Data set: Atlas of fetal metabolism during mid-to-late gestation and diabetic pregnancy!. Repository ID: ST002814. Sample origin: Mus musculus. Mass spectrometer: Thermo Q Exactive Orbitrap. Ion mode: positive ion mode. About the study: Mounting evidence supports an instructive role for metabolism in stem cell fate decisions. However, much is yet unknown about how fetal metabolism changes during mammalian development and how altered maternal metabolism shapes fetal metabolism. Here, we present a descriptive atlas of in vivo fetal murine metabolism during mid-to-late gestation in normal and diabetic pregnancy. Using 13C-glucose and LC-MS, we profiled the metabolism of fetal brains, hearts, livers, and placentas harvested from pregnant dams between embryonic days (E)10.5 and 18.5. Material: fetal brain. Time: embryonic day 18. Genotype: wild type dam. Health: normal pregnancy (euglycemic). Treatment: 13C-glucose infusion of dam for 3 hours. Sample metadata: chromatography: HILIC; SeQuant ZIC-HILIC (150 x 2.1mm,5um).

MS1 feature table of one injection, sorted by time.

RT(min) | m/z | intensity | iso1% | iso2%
2.74 | 212.086 | 9.7e4 | - | -
2.74 | 209.068 | 6.2e4 | - | -
2.74 | 233.091 | 4.0e4 | - | -
2.74 | 147.076 | 3.4e4 | - | -
2.74 | 380.085 | 2.4e4 | - | -
2.74 | 252.048 | 2.3e4 | - | -
2.74 | 199.107 | 1.5e4 | - | -
2.80 | 159.014 | 2.3e4 | - | -
2.80 | 158.096 | 1.0e4 | - | -
2.85 | 262.023 | 3.5e4 | - | -
2.85 | 115.050 | 3.1e4 | - | -
2.85 | 269.149 | 1.5e4 | - | -
2.85 | 194.098 | 1.3e4 | - | -
2.85 | 89.108 | 1.2e4 | - | -
2.85 | 185.092 | 8.6e3 | - | -
2.90 | 212.090 | 1.4e5 | - | -
2.90 | 304.299 | 3.4e4 | - | -
2.90 | 145.097 | 2.1e4 | - | -
2.90 | 148.096 | 1.6e4 | - | -
2.90 | 280.128 | 1.3e4 | - | -
2.90 | 186.185 | 1.2e4 | - | -
2.90 | 143.154 | 1.1e4 | - | -
2.90 | 287.220 | 8.8e3 | - | -
2.96 | 168.065 | 1.0e5 | - | -
2.96 | 169.060 | 6.4e4 | - | -
2.96 | 142.086 | 4.3e4 | - | -
2.96 | 154.060 | 3.4e4 | - | -
2.96 | 260.160 | 3.3e4 | - | -
2.96 | 282.334 | 3.0e4 | - | -
2.96 | 212.138 | 2.8e4 | - | -
2.96 | 297.143 | 2.1e4 | - | -
2.96 | 150.055 | 1.9e4 | - | -
2.96 | 308.084 | 1.8e4 | - | -
2.96 | 219.018 | 1.6e4 | - | -
2.96 | 279.133 | 1.6e4 | - | -
2.96 | 118.123 | 1.3e4 | - | -
2.96 | 109.032 | 1.2e4 | - | -
2.96 | 331.001 | 9.9e3 | - | -
3.01 | 286.102 | 9.9e4 | 13 | -
3.01 | 309.325 | 8.2e4 | 24 | -
